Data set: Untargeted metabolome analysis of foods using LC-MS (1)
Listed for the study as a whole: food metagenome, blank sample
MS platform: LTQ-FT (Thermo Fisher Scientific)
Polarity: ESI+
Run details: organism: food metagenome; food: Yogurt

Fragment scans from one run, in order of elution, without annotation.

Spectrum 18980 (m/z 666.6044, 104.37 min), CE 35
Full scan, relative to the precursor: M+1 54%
295.019(11)
309.340(25)
311.300(14)
399.041(30)
417.207(12)
418.318(8)
425.490(9)
476.380(8)
523.472(100)
536.223(9)
541.168(87)
563.534(20)
579.673(9)
597.398(16)
599.399(21)
600.413(16)
617.580(26)
618.637(28)
621.658(10)
636.514(16)
649.360(41)
650.582(12)

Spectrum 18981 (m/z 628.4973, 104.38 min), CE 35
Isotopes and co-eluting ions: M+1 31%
265.025(5)
285.061(4)
299.238(3)
328.963(8)
342.366(3)
367.278(3)
401.416(4)
415.330(3)
481.689(3)
491.214(3)
505.413(8)
507.392(7)
516.425(4)
517.581(3)
561.411(7)
568.473(4)
578.715(12)
579.698(6)
592.788(9)
593.551(5)
610.870(38)
611.471(100)

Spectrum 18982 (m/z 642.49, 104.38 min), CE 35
221.213(9)
237.176(12)
256.175(9)
299.147(52)
327.401(38)
361.177(10)
370.988(17)
433.118(18)
449.311(11)
459.138(9)
465.245(9)
476.951(9)
505.365(63)
507.325(14)
553.207(10)
557.240(14)
575.417(15)
590.393(11)
593.265(34)
611.328(100)
612.028(8)
625.283(11)

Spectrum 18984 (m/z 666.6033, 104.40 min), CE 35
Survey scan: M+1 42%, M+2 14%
259.970(9)
311.386(15)
392.666(16)
432.409(11)
442.721(15)
454.422(10)
473.074(9)
494.277(10)
525.376(16)
533.556(11)
535.194(11)
555.554(15)
599.397(14)
603.402(12)
617.295(100)
621.074(17)
634.660(12)
635.589(11)
637.973(11)
648.345(52)
649.077(12)
649.831(16)

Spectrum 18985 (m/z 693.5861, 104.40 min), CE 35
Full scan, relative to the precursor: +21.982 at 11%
383.424(22)
400.823(3)
434.962(2)
549.545(100)
566.489(2)
567.253(26)
587.715(4)
589.384(4)
605.357(2)
643.859(4)
661.595(2)
674.505(2)
675.637(3)
676.367(3)

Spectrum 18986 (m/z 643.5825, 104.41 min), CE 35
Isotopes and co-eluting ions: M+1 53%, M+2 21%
227.084(53)
298.797(22)
300.306(61)
306.269(21)
360.279(32)
383.243(25)
434.174(67)
469.446(23)
481.430(29)
484.735(30)
485.476(23)
495.231(23)
497.366(23)
506.401(100)
508.158(20)
524.678(30)
534.335(35)
560.125(37)
585.585(23)
594.755(60)
612.623(92)
613.305(20)

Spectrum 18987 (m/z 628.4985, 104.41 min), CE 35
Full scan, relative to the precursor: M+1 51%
222.929(5)
284.985(4)
299.353(5)
341.389(2)
371.211(3)
373.234(3)
445.069(3)
461.420(5)
477.248(7)
491.469(5)
507.349(4)
516.381(5)
523.384(6)
533.193(2)
561.696(4)
564.716(3)
565.502(3)
579.037(15)
579.686(3)
582.367(3)
592.889(16)
611.338(100)

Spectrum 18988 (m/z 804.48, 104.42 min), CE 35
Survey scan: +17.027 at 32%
281.220(4)
313.341(6)
353.201(5)
373.314(13)
418.066(4)
427.251(4)
507.294(4)
551.561(5)
561.619(4)
581.308(4)
669.345(4)
681.034(3)
683.287(25)
695.323(5)
715.528(4)
716.789(5)
746.487(3)
755.150(9)
758.295(3)
760.189(4)
786.259(15)
787.438(100)

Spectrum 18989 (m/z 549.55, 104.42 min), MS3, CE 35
173.044(4)
191.073(6)
199.174(21)
219.172(5)
237.229(30)
295.209(22)
297.278(100)
323.719(16)
331.121(4)
338.440(3)
407.773(4)
533.670(41)

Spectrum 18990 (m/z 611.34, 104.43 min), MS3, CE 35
221.128(33)
234.323(27)
270.337(55)
295.245(24)
327.245(64)
329.226(34)
397.675(93)
415.620(42)
507.450(100)
577.296(27)

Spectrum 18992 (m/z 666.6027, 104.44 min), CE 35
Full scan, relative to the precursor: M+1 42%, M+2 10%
324.679(18)
329.079(21)
371.997(21)
398.428(18)
462.218(42)
463.735(16)
467.300(22)
507.326(16)
549.357(22)
559.319(32)
585.422(35)
599.643(100)
603.693(18)
607.812(28)
617.458(98)
621.087(21)
622.175(57)
623.223(16)
630.460(46)
631.385(51)
634.901(16)
648.706(66)

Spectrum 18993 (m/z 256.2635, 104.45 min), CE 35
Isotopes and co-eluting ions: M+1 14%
85.914(8)
88.044(100)
96.992(34)
99.006(4)
100.038(13)
102.035(99)
107.056(4)
111.116(22)
114.095(8)
130.037(37)
135.067(29)
137.135(8)
144.080(52)
158.166(61)
167.130(6)
172.059(22)
186.113(33)
189.065(4)
214.225(19)
228.038(11)
238.265(32)
239.128(6)

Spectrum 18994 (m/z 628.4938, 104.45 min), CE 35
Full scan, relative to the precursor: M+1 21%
221.042(4)
293.140(2)
299.316(4)
373.328(2)
415.503(2)
445.172(4)
507.217(4)
508.692(2)
516.262(5)
560.465(4)
561.399(7)
564.158(3)
565.308(2)
578.375(4)
579.382(5)
593.018(10)
597.338(4)
609.986(6)
611.298(100)

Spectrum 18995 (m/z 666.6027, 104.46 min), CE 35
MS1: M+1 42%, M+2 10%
191.093(7)
338.112(7)
407.188(9)
477.583(14)
485.037(10)
523.544(37)
541.253(28)
560.070(7)
571.199(8)
576.359(8)
593.604(15)
600.380(15)
607.503(10)
618.778(8)
621.241(7)
625.269(8)
626.131(9)
631.288(20)
636.443(32)
643.221(7)
649.596(100)
651.371(13)

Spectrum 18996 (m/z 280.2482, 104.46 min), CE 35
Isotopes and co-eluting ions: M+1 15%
249.118(100)
262.238(3)

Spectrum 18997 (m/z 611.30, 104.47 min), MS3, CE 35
177.070(7)
265.127(5)
308.434(7)
311.154(4)
359.982(4)
371.059(6)
373.278(5)
415.202(7)
479.559(6)
507.237(100)
567.232(3)
593.805(7)

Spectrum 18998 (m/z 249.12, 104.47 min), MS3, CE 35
100.832(2)
114.200(2)
114.924(15)
117.112(12)
132.737(3)
158.807(4)
171.883(6)
173.062(100)
174.134(5)
174.888(5)
187.244(14)
190.987(10)
230.985(8)

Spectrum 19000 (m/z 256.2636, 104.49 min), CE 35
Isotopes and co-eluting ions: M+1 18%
73.950(5)
87.999(89)
96.964(7)
99.942(9)
102.042(100)
109.029(6)
110.990(10)
114.055(7)
115.916(32)
121.034(9)
125.022(5)
130.098(33)
135.116(8)
138.949(10)
144.105(27)
149.036(16)
158.164(24)
172.181(20)
200.159(31)
220.175(6)
228.257(7)
238.186(5)

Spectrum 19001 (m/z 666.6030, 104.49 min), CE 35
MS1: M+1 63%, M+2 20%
196.993(19)
205.076(10)
258.257(18)
263.160(23)
295.269(21)
347.262(26)
360.972(10)
365.445(14)
406.332(14)
488.726(19)
557.839(24)
571.590(21)
589.252(11)
602.281(21)
611.967(27)
616.824(18)
617.580(100)
630.258(11)
633.647(11)
634.795(26)
635.713(60)
649.679(12)

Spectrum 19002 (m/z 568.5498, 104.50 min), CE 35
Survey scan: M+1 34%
229.131(2)
300.881(2)
313.366(3)
330.238(11)
461.255(5)
473.823(4)
501.334(3)
519.240(12)
533.439(2)
537.373(9)
550.758(100)
551.665(28)

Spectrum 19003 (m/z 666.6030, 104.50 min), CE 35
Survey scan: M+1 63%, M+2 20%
367.275(30)
421.386(20)
439.523(18)
462.199(28)
480.477(29)
504.033(22)
509.065(27)
523.622(38)
541.320(100)
543.417(21)
551.882(18)
572.309(36)
600.338(21)
604.104(41)
618.425(64)
623.287(19)
630.669(20)
631.531(22)
635.427(67)
636.407(18)
649.686(95)
650.654(19)

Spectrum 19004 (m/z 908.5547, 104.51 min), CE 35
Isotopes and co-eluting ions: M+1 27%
353.190(8)
358.937(3)
505.235(5)
593.220(4)
621.675(2)
626.715(3)
646.154(7)
647.412(6)
648.871(8)
683.549(3)
697.392(11)
727.768(3)
737.871(4)
741.115(6)
753.404(3)
787.463(35)
808.643(2)
827.223(4)
838.866(5)
847.069(4)
859.379(11)
891.253(100)

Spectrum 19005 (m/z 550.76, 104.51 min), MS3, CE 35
172.907(11)
298.301(100)
299.197(10)
312.459(21)
315.972(11)
382.185(9)
426.679(5)
468.718(10)
477.636(4)
522.708(16)
534.562(76)
535.773(41)

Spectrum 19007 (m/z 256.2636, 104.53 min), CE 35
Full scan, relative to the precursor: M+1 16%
81.030(9)
86.090(4)
88.005(75)
94.991(4)
96.960(15)
99.892(5)
101.936(100)
110.953(8)
113.948(4)
116.091(52)
125.004(6)
130.150(15)
135.105(12)
139.056(5)
144.111(20)
149.010(8)
158.171(22)
172.217(21)
186.212(22)
214.236(19)
228.156(3)
237.084(5)

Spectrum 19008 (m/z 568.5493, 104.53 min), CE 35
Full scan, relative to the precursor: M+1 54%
295.239(3)
312.267(4)
314.755(3)
331.305(2)
357.322(3)
359.210(4)
381.003(2)
461.516(5)
519.191(8)
532.500(2)
536.467(8)
537.395(5)
550.672(100)
551.533(68)

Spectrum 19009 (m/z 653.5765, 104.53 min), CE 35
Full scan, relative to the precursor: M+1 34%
297.077(8)
313.256(16)
315.666(16)
317.309(8)
319.341(9)
331.124(11)
369.102(9)
383.377(100)
389.174(24)
401.332(23)
443.184(20)
520.263(11)
565.526(8)
568.351(7)
586.489(20)
591.485(7)
596.808(7)
603.957(11)
604.590(30)
622.262(14)
635.476(41)
636.592(7)

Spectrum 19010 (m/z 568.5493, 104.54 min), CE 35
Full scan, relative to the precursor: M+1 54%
330.315(12)
519.370(3)
520.349(4)
538.174(3)
550.648(100)
551.279(5)
552.005(57)

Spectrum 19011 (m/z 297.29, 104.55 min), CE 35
120.907(3)
171.036(2)
173.014(5)
182.916(4)
190.910(3)
197.136(22)
203.105(5)
209.192(17)
219.149(8)
220.806(17)
231.276(6)
237.236(5)
239.024(36)
240.300(3)
246.964(3)
251.225(4)
252.122(6)
253.184(19)
261.153(7)
279.246(100)
280.090(6)

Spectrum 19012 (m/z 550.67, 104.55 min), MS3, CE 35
227.313(2)
295.321(3)
296.396(6)
298.276(100)
299.303(14)
312.501(9)
313.381(5)
317.098(6)
477.628(4)
532.753(18)
534.587(90)
535.657(11)

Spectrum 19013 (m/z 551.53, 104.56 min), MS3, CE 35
234.905(49)
312.417(40)
384.605(58)
494.719(58)
535.262(100)

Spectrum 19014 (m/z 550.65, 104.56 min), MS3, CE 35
185.104(3)
199.326(3)
238.131(6)
278.372(3)
293.428(5)
295.322(3)
296.235(4)
298.287(66)
299.244(3)
316.271(15)
339.281(5)
369.551(6)
508.038(9)
518.286(6)
532.566(2)
534.688(100)
535.584(17)
536.186(9)

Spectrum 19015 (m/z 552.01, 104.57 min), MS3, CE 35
239.841(14)
286.995(10)
324.046(5)
448.451(46)
523.711(9)
535.386(100)

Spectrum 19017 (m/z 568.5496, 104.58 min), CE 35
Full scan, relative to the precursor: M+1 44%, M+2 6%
330.310(11)
461.358(3)
501.244(2)
504.929(2)
519.337(8)
536.753(2)
537.419(7)
550.704(100)
551.597(26)
552.804(2)

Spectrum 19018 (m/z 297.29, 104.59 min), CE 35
126.947(2)
139.063(2)
153.041(3)
156.944(6)
171.033(2)
182.796(5)
187.129(3)
199.054(5)
203.191(5)
210.961(5)
212.766(4)
219.158(3)
227.038(3)
233.221(2)
234.123(9)
239.093(23)
251.222(13)
261.062(13)
265.220(4)
266.112(3)
269.315(3)
279.240(100)

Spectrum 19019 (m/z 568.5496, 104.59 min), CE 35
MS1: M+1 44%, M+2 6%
313.271(6)
330.299(17)
331.271(4)
537.276(4)
538.391(2)
550.676(100)
551.734(66)
552.705(12)

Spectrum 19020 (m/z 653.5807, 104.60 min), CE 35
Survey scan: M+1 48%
201.146(11)
218.966(13)
264.939(11)
324.683(13)
345.663(19)
371.672(14)
383.384(100)
401.044(53)
417.797(12)
471.548(11)
491.443(23)
512.310(18)
579.259(13)
586.670(20)
604.078(38)
604.833(27)
618.417(12)
621.321(34)
622.228(30)
635.063(19)
635.747(90)
636.939(18)

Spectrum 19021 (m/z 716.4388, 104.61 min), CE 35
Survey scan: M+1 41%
251.299(6)
261.173(4)
265.248(5)
278.915(4)
373.383(10)
417.107(5)
441.362(8)
444.872(9)
448.525(8)
529.324(5)
533.432(4)
570.744(6)
595.222(5)
642.615(9)
653.791(5)
666.250(4)
667.741(7)
681.008(7)
684.501(5)
697.631(6)
698.761(41)
699.483(100)

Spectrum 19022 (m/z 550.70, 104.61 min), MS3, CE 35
279.460(10)
295.842(3)
298.268(32)
299.225(10)
312.385(36)
316.608(3)
341.281(4)
352.479(3)
534.674(100)
535.747(21)

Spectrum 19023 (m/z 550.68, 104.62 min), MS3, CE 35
197.322(16)
198.059(11)
298.293(100)
299.092(23)
340.748(4)
379.526(13)
463.375(5)
534.576(95)
535.542(77)

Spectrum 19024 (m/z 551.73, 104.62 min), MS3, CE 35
312.915(6)
316.321(22)
364.364(16)
403.677(23)
535.396(100)
536.458(19)

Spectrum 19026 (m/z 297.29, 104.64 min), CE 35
135.072(4)
142.987(3)
170.901(5)
181.086(3)
197.025(3)
211.062(3)
214.880(2)
221.161(3)
223.172(6)
233.226(4)
239.114(4)
252.129(2)
256.048(3)
260.959(6)
279.150(100)
280.078(4)
281.015(4)

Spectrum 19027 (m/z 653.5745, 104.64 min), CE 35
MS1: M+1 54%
201.093(43)
205.068(38)
211.099(19)
355.188(20)
383.169(51)
389.211(50)
401.182(29)
465.388(19)
519.773(28)
531.055(20)
567.524(25)
586.627(33)
590.787(27)
595.250(24)
596.619(23)
599.461(19)
603.591(23)
604.886(25)
612.374(19)
617.735(19)
622.456(21)
635.540(100)

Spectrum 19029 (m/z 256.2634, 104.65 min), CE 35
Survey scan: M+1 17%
80.115(9)
87.962(100)
88.943(19)
96.915(7)
98.127(8)
101.982(19)
103.092(25)
109.053(12)
112.133(5)
115.913(38)
122.052(6)
139.093(9)
145.070(15)
158.119(7)
172.963(52)
181.153(19)
196.040(9)
200.243(14)
210.937(6)
227.031(10)
229.139(5)
245.918(7)

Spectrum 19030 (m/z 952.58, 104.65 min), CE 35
329.152(31)
373.307(23)
415.178(23)
520.927(17)
585.642(54)
610.986(62)
791.938(78)
810.347(17)
820.263(62)
821.350(21)
831.247(100)
848.949(48)
874.779(33)
891.600(27)
935.479(23)

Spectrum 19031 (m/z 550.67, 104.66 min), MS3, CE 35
183.432(7)
235.048(4)
236.230(8)
244.772(4)
280.341(9)
295.572(5)
298.393(89)
299.483(37)
312.372(11)
313.019(15)
316.160(31)
397.408(12)
437.632(8)
480.604(4)
533.540(7)
534.655(100)
535.522(47)

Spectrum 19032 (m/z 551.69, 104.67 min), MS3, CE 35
252.266(13)
297.219(26)
298.363(49)
312.375(73)
317.135(20)
366.104(29)
437.684(14)
471.599(13)
522.903(37)
534.802(100)
535.819(25)

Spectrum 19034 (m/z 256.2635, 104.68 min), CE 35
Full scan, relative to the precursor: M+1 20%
79.005(11)
84.987(18)
87.944(80)
88.948(37)
96.967(9)
102.029(100)
102.982(40)
115.974(47)
117.052(15)
122.048(14)
130.019(32)
139.865(10)
148.961(13)
150.000(16)
158.059(17)
159.204(11)
172.204(10)
173.197(33)
187.169(35)
215.226(24)
220.018(15)
239.241(29)

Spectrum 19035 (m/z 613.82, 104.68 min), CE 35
260.084(16)
290.183(10)
403.310(25)
438.268(9)
448.042(15)
465.708(11)
476.329(13)
483.020(12)
539.643(25)
540.528(8)
546.204(28)
549.769(19)
553.067(11)
556.705(12)
559.596(20)
564.329(42)
567.401(8)
578.169(8)
582.143(30)
595.605(46)
596.433(100)
597.206(23)

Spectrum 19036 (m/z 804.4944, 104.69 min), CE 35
373.310(5)
416.870(4)
441.383(4)
482.680(2)
505.343(3)
609.612(3)
610.994(4)
636.912(8)
683.358(6)
688.755(6)
699.081(5)
700.287(3)
701.602(3)
715.599(5)
716.555(3)
743.300(5)
754.601(3)
773.845(6)
774.612(3)
785.560(14)
787.177(100)
787.963(6)

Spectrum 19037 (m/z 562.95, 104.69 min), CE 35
184.973(12)
251.090(17)
258.035(40)
271.261(100)
355.268(42)
358.412(62)
421.283(16)
439.686(13)
447.459(16)
466.969(23)
479.217(23)
491.327(16)
499.375(20)
502.397(55)
504.122(65)
505.326(54)
512.885(76)
513.707(25)

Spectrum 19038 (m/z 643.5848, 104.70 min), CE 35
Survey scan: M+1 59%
325.391(12)
356.335(25)
357.146(28)
371.237(23)
371.864(40)
373.179(27)
375.913(10)
395.424(17)
430.488(12)
445.992(14)
446.859(13)
447.463(9)
483.534(19)
488.987(9)
492.320(21)
523.294(28)
577.699(19)
595.118(14)
609.401(18)
613.373(23)
626.258(33)
627.202(100)

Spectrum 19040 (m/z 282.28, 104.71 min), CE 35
123.144(3)
128.043(2)
134.966(3)
136.927(3)
149.143(2)
151.050(4)
156.172(2)
163.031(3)
165.037(6)
170.058(5)
177.022(5)
184.109(3)
188.218(2)
191.116(3)
212.192(4)
226.028(5)
247.162(69)
251.091(6)
265.174(100)

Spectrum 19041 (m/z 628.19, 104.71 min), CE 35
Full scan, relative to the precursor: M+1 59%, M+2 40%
225.098(6)
311.103(4)
322.825(8)
343.004(4)
349.351(8)
415.141(7)
448.718(5)
457.112(6)
476.984(10)
507.348(21)
516.213(5)
524.727(10)
545.453(5)
561.232(6)
578.019(18)
579.433(10)
593.068(7)
596.252(5)
596.991(18)
609.274(20)
610.632(33)
611.378(100)

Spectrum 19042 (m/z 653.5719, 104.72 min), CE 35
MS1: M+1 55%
279.212(14)
285.073(13)
319.236(18)
322.299(22)
332.363(21)
350.939(49)
384.231(23)
432.198(19)
465.026(20)
550.596(17)
576.779(12)
578.181(26)
578.951(14)
584.053(38)
586.493(18)
587.902(30)
598.229(27)
605.407(15)
609.633(23)
623.347(47)
636.443(14)
637.457(100)

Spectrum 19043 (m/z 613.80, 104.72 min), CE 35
226.061(15)
272.097(38)
287.216(9)
299.923(16)
345.966(10)
385.273(8)
389.220(28)
392.159(11)
412.319(6)
463.083(11)
503.338(8)
543.437(49)
551.538(7)
552.428(21)
563.872(16)
564.615(15)
568.619(8)
582.394(78)
586.829(11)
595.356(43)
596.283(100)
597.097(21)

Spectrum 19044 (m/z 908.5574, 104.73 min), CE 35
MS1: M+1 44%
329.252(11)
371.168(16)
429.014(7)
430.125(6)
431.117(7)
514.549(5)
523.117(5)
609.340(8)
655.497(5)
659.249(7)
700.730(5)
768.743(9)
787.426(42)
803.266(7)
823.083(9)
840.812(12)
844.804(8)
858.320(5)
876.836(17)
889.441(5)
890.403(7)
891.372(100)

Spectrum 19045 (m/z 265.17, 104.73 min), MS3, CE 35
93.088(7)
109.007(9)
111.033(2)
121.107(4)
123.183(3)
125.105(3)
135.098(5)
139.291(4)
149.105(7)
163.066(8)
164.943(4)
169.191(2)
177.024(11)
193.416(2)
247.260(100)

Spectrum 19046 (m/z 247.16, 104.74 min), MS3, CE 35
79.003(4)
92.921(11)
94.843(16)
97.042(5)
106.951(8)
109.041(22)
121.017(15)
123.204(2)
135.090(85)
136.951(16)
139.175(2)
149.087(100)
151.101(25)
163.092(78)
165.072(8)
177.133(85)
190.665(7)
191.301(84)
205.234(22)
219.186(3)

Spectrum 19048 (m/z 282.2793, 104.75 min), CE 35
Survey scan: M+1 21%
123.067(2)
135.085(5)
136.978(3)
139.102(2)
142.189(4)
149.106(5)
150.995(3)
156.117(2)
163.024(5)
165.150(2)
170.216(2)
177.181(4)
184.209(3)
191.226(4)
198.174(4)
212.249(5)
247.219(70)
265.213(100)

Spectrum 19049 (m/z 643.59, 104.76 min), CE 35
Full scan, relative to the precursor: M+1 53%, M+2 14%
198.982(15)
297.210(26)
354.967(88)
356.149(73)
371.146(52)
372.083(100)
394.290(18)
403.675(42)
425.208(17)
441.439(15)
445.112(45)
446.204(20)
447.440(15)
479.562(19)
493.570(27)
508.518(19)
545.780(21)
576.544(15)
594.335(21)
612.315(71)
625.398(25)
626.440(84)

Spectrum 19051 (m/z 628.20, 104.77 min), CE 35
287.002(12)
323.371(12)
354.818(12)
371.110(42)
419.227(11)
435.279(12)
439.289(10)
466.889(10)
477.279(35)
495.554(11)
507.275(62)
509.314(18)
535.461(16)
555.496(12)
560.422(12)
561.505(15)
578.352(12)
579.245(41)
592.021(12)
609.763(19)
610.619(54)
611.479(100)

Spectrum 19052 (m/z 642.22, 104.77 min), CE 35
207.049(13)
223.177(16)
267.038(17)
287.073(14)
297.021(10)
335.320(10)
355.047(81)
371.079(100)
393.430(9)
429.274(17)
433.075(16)
445.103(47)
463.396(9)
505.260(10)
574.117(13)
575.753(9)
592.546(33)
593.399(22)
610.354(12)
611.276(44)
624.699(12)
625.391(9)

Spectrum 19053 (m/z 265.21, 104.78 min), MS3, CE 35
94.945(5)
96.915(6)
108.923(4)
110.975(4)
135.156(5)
149.095(11)
151.020(4)
163.110(5)
165.146(3)
177.043(4)
181.141(3)
191.258(4)
247.205(100)
